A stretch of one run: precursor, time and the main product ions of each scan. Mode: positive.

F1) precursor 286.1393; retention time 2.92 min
m/z|abundance
120.0833|4.8
127.0875|4.2
145.0764|100.0
155.0571|4.5
158.0854|20.1
169.0755|7.0
171.0908|4.9
183.0546|19.5
186.0781|6.1
197.0694|7.4
198.0794|66.0
199.0845|6.3
212.0775|5.1
214.0730|13.0
215.0830|8.9
229.0968|28.6
242.0693|4.1
257.0919|46.0

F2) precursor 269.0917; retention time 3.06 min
m/z|abundance
183.0526|7.4
211.0452|5.4
212.0569|100.0
213.0611|13.6
227.0791|51.1
228.0821|7.3
269.0911|45.1

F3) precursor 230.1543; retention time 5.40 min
m/z|abundance
130.0634|3.2
144.0468|2.3
158.0575|3.1
159.0677|51.9
160.0722|3.2
161.0721|2.2
172.0732|15.9
173.0806|4.9
177.0426|1.9
230.1548|100.0

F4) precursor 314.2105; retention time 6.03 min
m/z|abundance
159.0650|8.3
172.0756|10.6
184.0739|7.8
186.0903|6.0
200.0992|4.5
312.1962|13.1
314.2097|100.0

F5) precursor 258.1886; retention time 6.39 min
m/z|abundance
130.0648|2.1
146.0600|2.9
147.0672|2.8
158.0593|1.7
159.0690|50.8
160.0725|13.9
172.0761|33.3
173.0818|8.4
174.0880|1.1
175.0630|26.2
176.0675|2.0
186.0908|2.8
188.0700|3.7
189.0784|1.3
258.1880|100.0

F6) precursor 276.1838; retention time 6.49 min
m/z|abundance
159.0680|46.9
162.0537|5.7
172.0735|5.5
173.0764|4.7
175.0631|4.6
186.0885|10.3
215.1269|6.5
274.1803|100.0

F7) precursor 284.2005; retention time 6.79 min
m/z|abundance
146.0559|2.7
147.0652|3.5
158.0623|3.5
159.0673|31.1
160.0750|5.5
172.0751|27.3
173.0819|10.0
175.0618|16.3
176.0636|2.9
186.0520|2.5
186.0875|4.9
187.0952|2.7
198.0935|3.8
199.0954|2.4
200.1051|3.9
268.2617|4.7
268.2947|2.5
284.2003|100.0

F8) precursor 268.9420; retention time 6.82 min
m/z|abundance
130.0604|3.9
158.0618|10.6
159.0674|87.5
160.0412|3.1
160.0721|18.4
167.0693|2.6
168.0803|14.5
172.0759|41.9
173.0817|6.8
182.0926|2.5
183.0702|2.9
184.0757|100.0
185.0828|50.2
186.0889|16.6
198.0912|16.5
199.0984|5.5
200.1020|2.3
213.1136|2.7

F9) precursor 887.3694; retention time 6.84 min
m/z|abundance
557.1638|4.8
614.1725|7.6
615.1825|2.3
616.1784|100.0
617.1795|40.8
618.1782|10.1
619.1662|3.2
885.3497|4.7
887.3748|20.2

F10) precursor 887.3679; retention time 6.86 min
m/z|abundance
557.1614|7.5
558.1661|3.2
614.1833|8.7
615.1808|3.0
616.1766|100.0
617.1799|45.3
618.1838|6.2
885.3542|3.7
887.3631|21.0

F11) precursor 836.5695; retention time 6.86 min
m/z|abundance
294.1826|100.0
295.1841|23.0
296.1897|3.2
312.1939|4.2
565.3766|43.1
566.3787|18.5
567.3792|3.7

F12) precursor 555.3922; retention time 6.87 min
m/z|abundance
160.0765|3.2
270.1780|2.5
272.1996|73.4
273.2029|14.7
274.2035|2.4
284.2000|100.0
285.2027|16.6
286.2027|4.5
294.1796|2.3

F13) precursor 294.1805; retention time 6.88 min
m/z|abundance
158.9658|4.6
159.0705|4.5
172.0700|9.0
185.0885|3.3
294.1807|100.0

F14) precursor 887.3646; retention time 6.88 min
m/z|abundance
557.1652|5.7
558.1625|2.7
614.1788|9.7
615.1859|6.2
616.1740|100.0
617.1749|50.5
618.1837|10.4
634.1882|2.5
885.3580|3.6
887.3663|28.0

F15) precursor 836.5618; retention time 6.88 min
m/z|abundance
294.1808|100.0
295.1832|14.8
312.1902|3.7
565.3735|35.4
566.3760|18.2
567.3805|5.2

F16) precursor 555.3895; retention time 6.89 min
m/z|abundance
159.0655|3.1
160.0701|2.8
172.0746|3.7
272.1984|55.8
273.2029|19.5
284.1987|100.0
285.2034|23.6
286.2064|4.9

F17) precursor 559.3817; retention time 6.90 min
m/z|abundance
159.0660|3.2
160.0669|3.5
162.0516|4.6
270.1886|3.8
272.1977|100.0
273.2017|28.2
284.1976|16.7
285.2002|13.7
288.1926|66.4
288.9305|6.0
289.1968|19.0
290.1974|3.4
294.1775|5.3

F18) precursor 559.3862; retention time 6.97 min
m/z|abundance
270.1818|3.2
272.1999|100.0
273.2024|17.3
274.2057|5.0
285.2002|2.2
288.1941|73.3
289.1971|12.9

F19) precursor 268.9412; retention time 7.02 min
m/z|abundance
130.0638|3.6
158.0611|2.3
159.0680|100.0
160.0761|5.3
172.0755|54.2
173.0837|5.5
184.0743|6.7
185.0828|7.7
186.0904|5.4
198.0898|2.5

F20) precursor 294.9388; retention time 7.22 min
m/z|abundance
158.0573|3.2
158.9661|10.1
159.0673|100.0
160.0723|20.5
168.0773|9.6
170.0578|4.4
172.0748|76.9
173.0839|11.9
176.0715|4.2
183.0638|8.1
184.0746|87.9
185.0825|49.0
186.0897|14.0
196.0731|4.3
198.0884|6.0
211.0946|4.9
212.1152|7.0
226.1232|4.8

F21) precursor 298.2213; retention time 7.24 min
m/z|abundance
130.0644|2.4
158.0597|4.1
159.0694|48.7
160.0732|15.2
172.0771|46.6
173.0826|22.7
174.0862|2.3
184.0756|5.6
185.0829|4.4
186.0912|8.6
198.0913|5.0
199.0979|4.0
200.1060|3.9
212.1072|1.6
214.1217|1.3
228.1382|1.4
296.2021|1.8
298.2198|100.0

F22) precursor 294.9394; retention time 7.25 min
m/z|abundance
130.0648|2.2
158.0587|4.6
159.0683|100.0
160.0749|6.0
172.0759|85.2
173.0833|15.2
184.0757|7.6
185.0822|3.8
186.0913|9.9
198.0908|5.3
199.0990|3.0
200.1062|3.4
214.1206|2.2

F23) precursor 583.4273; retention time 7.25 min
m/z|abundance
172.0749|3.2
284.1971|4.6
286.2169|78.0
287.2188|20.9
288.2233|3.8
298.2165|100.0
299.2195|31.6
300.2240|3.2
320.1980|2.4

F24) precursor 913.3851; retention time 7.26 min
m/z|abundance
320.1985|100.0
321.2019|13.4
322.2047|4.1
338.2054|5.1
557.1635|2.7
615.3901|2.5
616.1802|12.8
617.1736|9.5
617.4066|36.1
618.1724|2.7
618.4069|12.2
619.4097|3.0
620.4335|2.8

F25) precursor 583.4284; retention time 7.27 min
m/z|abundance
172.0734|2.2
284.2021|7.2
285.2022|2.3
286.2180|79.1
287.2211|11.3
288.2248|2.2
298.2180|100.0
299.2217|22.6
300.2262|2.4

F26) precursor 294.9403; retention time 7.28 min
m/z|abundance
130.0641|2.1
158.0605|4.8
159.0692|100.0
160.0764|7.8
172.0772|93.5
173.0847|16.5
184.0763|7.0
185.0847|5.6
186.0918|9.2
198.0918|5.0
199.0995|3.4
200.1082|3.0

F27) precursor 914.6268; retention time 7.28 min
m/z|abundance
320.2004|100.0
321.2034|28.2
322.2070|3.7
616.1771|17.8
617.1785|5.4
617.4091|36.3
618.4124|17.2

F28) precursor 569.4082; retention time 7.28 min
m/z|abundance
158.9633|2.8
159.0656|3.1
272.2016|59.3
273.2052|9.3
284.1969|3.1
286.2170|8.1
298.2179|100.0
299.2212|21.3
300.2250|3.1

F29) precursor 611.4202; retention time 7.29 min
m/z|abundance
172.0715|3.0
200.9504|2.1
296.2008|2.3
298.2175|100.0
299.2177|21.6
300.2237|2.7
314.2115|69.9
315.2125|17.8
316.2162|5.3

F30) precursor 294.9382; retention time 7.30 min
m/z|abundance
130.0636|3.1
158.0596|5.0
159.0681|100.0
160.0746|6.4
172.0758|91.5
173.0833|13.0
184.0755|4.8
185.0835|3.3
186.0914|10.7
198.0904|6.7
199.0974|2.3
200.1057|3.0

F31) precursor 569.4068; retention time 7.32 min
m/z|abundance
158.9594|2.1
159.0667|2.6
172.0746|3.5
270.1855|3.5
272.2011|87.6
273.2026|13.7
274.2018|2.3
286.2176|2.9
298.2166|100.0
299.2195|19.7
300.2215|3.1

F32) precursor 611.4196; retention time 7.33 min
m/z|abundance
159.0645|2.4
172.0746|3.1
296.1989|2.8
298.2153|100.0
299.2180|24.3
300.2203|4.3
314.2103|79.5
315.2127|20.7

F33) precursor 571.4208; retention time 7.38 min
m/z|abundance
272.1969|23.1
273.1969|8.9
286.2140|100.0
287.2171|23.9
288.2203|7.6
298.2145|53.2
299.2168|14.7
300.2283|5.2
314.2080|14.2
315.2132|6.6

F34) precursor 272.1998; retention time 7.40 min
m/z|abundance
159.0671|19.9
160.0700|3.3
172.0738|8.5
173.0798|4.2
175.0632|7.9
176.0734|2.1
188.0670|2.2
270.1814|2.9
272.2003|100.0

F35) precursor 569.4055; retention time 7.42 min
m/z|abundance
226.9451|5.2
270.1808|7.0
272.1985|59.0
273.2012|12.5
286.2171|15.6
298.2159|100.0
299.2169|14.0
502.8693|7.2

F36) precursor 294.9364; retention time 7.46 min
m/z|abundance
158.0599|5.0
158.9599|3.6
159.0667|100.0
160.0748|11.1
172.0741|84.6
173.0813|13.9
177.0397|3.1
183.0634|2.9
184.0748|9.5
185.0823|4.1
186.0904|6.3
198.0899|6.0
199.0949|5.0
200.1074|4.8
210.0896|4.2
211.0939|2.7
212.1016|3.2
214.1230|5.0

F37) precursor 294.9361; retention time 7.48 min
m/z|abundance
130.0647|3.6
145.0508|2.4
158.0582|5.1
158.9625|2.8
159.0664|100.0
160.0732|7.9
172.0750|87.2
173.0825|16.0
177.0403|3.4
183.0698|2.6
184.0733|7.6
185.0841|3.1
186.0891|10.9
198.0900|8.3
199.0965|2.6
200.1063|3.6
210.0893|5.3
212.1044|2.7

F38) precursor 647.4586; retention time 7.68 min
m/z|abundance
168.9392|5.0
324.2324|100.0
325.2368|33.9
326.2330|13.1

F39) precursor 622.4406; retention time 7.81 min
m/z|abundance
298.2173|3.9
300.2315|39.2
301.2338|9.0
320.1950|3.7
322.2133|100.0
323.2170|29.7
324.2316|51.4
325.2348|13.4
341.2305|2.1

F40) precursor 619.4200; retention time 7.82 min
m/z|abundance
300.2307|20.3
301.2347|10.9
316.2280|9.3
317.2312|5.7
318.2331|2.7
320.1997|3.6
322.2134|100.0
323.2157|13.1
324.2298|9.5
340.2288|2.8

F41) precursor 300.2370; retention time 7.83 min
m/z|abundance
130.0636|1.2
146.0587|1.0
158.0603|0.9
159.0685|45.4
160.0722|9.2
172.0758|34.1
173.0812|8.1
184.0749|1.0
186.0903|4.6
214.1215|1.8
228.1378|1.1
298.2153|3.9
300.2368|100.0

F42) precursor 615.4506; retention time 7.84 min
m/z|abundance
300.2318|100.0
301.2355|21.1
316.2269|67.9
317.2303|16.7
318.2365|2.6
322.2074|2.1

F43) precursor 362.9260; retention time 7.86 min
m/z|abundance
158.9633|23.5
226.9493|6.8
322.2131|100.0
323.2191|18.1
340.2157|4.7

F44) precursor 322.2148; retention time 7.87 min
m/z|abundance
159.0657|10.0
160.0730|5.2
172.0765|6.8
184.0756|4.2
198.0919|3.7
199.1013|4.9
282.1473|2.6
320.1912|2.6
322.2149|100.0

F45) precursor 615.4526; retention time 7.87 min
m/z|abundance
298.2170|3.8
300.2328|100.0
301.2353|27.5
302.2403|2.1
316.2285|60.8
317.2285|14.7
318.2341|3.8
322.2136|3.8

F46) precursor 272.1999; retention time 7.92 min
m/z|abundance
159.0668|20.4
172.0730|9.3
173.0797|8.6
175.0623|8.4
184.0741|4.4
186.0871|3.9
230.1375|3.5
270.1760|5.2
272.2000|100.0

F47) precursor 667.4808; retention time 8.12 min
m/z|abundance
172.0715|2.4
324.2275|2.9
326.2461|100.0
327.2495|18.2
328.2480|2.9
342.2407|62.8
343.2454|18.9
344.2534|5.9
348.2228|4.0
466.8823|2.9

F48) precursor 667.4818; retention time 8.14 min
m/z|abundance
326.2469|100.0
327.2484|23.5
328.2503|3.5
342.2410|79.3
343.2467|29.3
348.2293|6.0

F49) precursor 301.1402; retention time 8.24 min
m/z|abundance
159.0665|12.9
172.0739|7.8
258.2769|3.2
299.2185|6.4
301.1398|100.0

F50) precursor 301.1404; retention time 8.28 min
m/z|abundance
159.0703|10.7
172.0748|6.0
173.0809|5.4
174.0888|5.9
299.2214|12.9
301.1412|100.0

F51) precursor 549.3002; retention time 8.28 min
m/z|abundance
104.9901|14.8
215.1018|8.1
233.1124|21.7
379.1696|69.9
380.1746|16.3
381.1763|5.2
549.3008|100.0

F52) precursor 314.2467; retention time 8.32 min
m/z|abundance
146.0614|5.2
159.0654|11.2
160.0717|2.4
172.0748|11.0
173.0771|2.5
175.0607|3.0
176.0722|1.7
186.0888|2.4
188.0706|4.6
198.0878|1.7
279.2218|1.7
314.2467|100.0

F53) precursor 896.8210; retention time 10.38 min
m/z|abundance
148.9559|21.7
158.9637|22.7
174.9531|14.1
200.9515|53.7
216.9408|83.4
226.9512|29.9
242.9390|12.5
284.9314|37.1
310.9357|12.5
327.2297|10.6
352.9181|100.0
353.9165|11.9
394.9044|7.2
420.9057|29.7
488.8987|13.8
504.8828|9.6
546.8673|8.2
760.8632|9.0

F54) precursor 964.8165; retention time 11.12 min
m/z|abundance
148.9511|6.0
158.9649|15.0
174.9571|13.3
200.9560|16.0
216.9439|68.8
226.9545|24.0
242.9424|6.0
284.9326|10.8
294.9399|6.1
310.9312|11.6
336.9381|5.4
352.9232|100.0
378.9191|13.7
420.9101|47.4
488.9023|26.0
530.8900|5.5
556.8956|7.4
828.8392|6.4

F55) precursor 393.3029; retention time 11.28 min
m/z|abundance
149.0250|100.0
150.0290|4.9
167.0352|21.4
279.1624|3.6
393.3048|15.9

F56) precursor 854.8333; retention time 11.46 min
m/z|abundance
158.9637|16.3
174.9549|85.8
190.9393|5.1
200.9545|100.0
226.9552|15.0
242.9430|64.9
268.9377|4.9
310.9319|94.8
311.9314|5.9
336.9266|4.4
342.9125|4.6
378.9212|50.6
394.9069|3.8
446.9109|10.7
504.8779|5.2
514.8977|4.2
582.8766|7.1
598.8802|5.0

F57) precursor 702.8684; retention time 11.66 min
m/z|abundance
158.9650|100.0
174.9526|8.5
190.9422|12.0
200.9543|19.2
216.9418|11.5
223.0684|8.9
226.8736|9.9
226.9536|95.8
299.0564|11.0
300.9174|15.2
326.9214|11.6
368.9060|30.5
394.9126|10.2
430.9150|8.8
436.8930|10.9
462.8877|7.1
498.9052|9.3
562.8677|9.2

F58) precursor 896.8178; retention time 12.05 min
m/z|abundance
148.9518|14.1
158.9630|27.2
200.9536|44.9
216.9405|100.0
226.9519|28.6
242.9403|11.0
284.9292|20.5
294.9424|7.8
310.9292|25.5
336.9215|7.7
352.9191|87.6
378.9183|13.1
420.9070|41.8
436.8916|10.3
478.8817|14.7
488.8952|10.3
572.8738|7.4
614.8439|7.4

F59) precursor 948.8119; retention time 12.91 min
m/z|abundance
158.9640|9.6
200.9528|100.0
226.9517|27.0
268.9422|5.5
270.9826|5.2
294.9434|10.1
310.9285|6.0
336.9284|40.7
337.9345|7.0
352.9064|5.0
378.9110|8.8
404.9127|18.7
420.9039|5.1
446.9047|7.6
530.8787|5.2
572.8616|5.8
676.8605|6.0
682.8156|5.7

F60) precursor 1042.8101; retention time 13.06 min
m/z|abundance
158.9637|26.3
200.9522|20.6
226.9514|100.0
227.9551|6.2
242.9472|4.1
294.9385|29.1
326.9008|3.7
336.9296|5.6
362.9272|19.4
378.9080|5.3
404.9115|5.6
430.9124|27.3
431.9255|7.1
530.8829|3.9
556.8848|5.5
634.8804|5.2
666.8584|4.4
708.8296|6.9

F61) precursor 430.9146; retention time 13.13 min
m/z|abundance
158.9646|27.1
226.9496|100.0
294.9377|14.0
428.2557|4.5

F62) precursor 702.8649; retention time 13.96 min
m/z|abundance
158.9630|60.6
159.9688|5.4
200.9489|6.0
226.9509|100.0
227.9553|9.5
362.9310|5.6
430.9162|19.0
498.9049|3.0

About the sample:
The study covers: Pseudomonas, Stenotrophomonas, Achromobacter
Mass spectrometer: maXis
This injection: material: bacterial culture; health: cystic fibrosis lung isolate
Dataset: MicrobialIsolates CFlungs
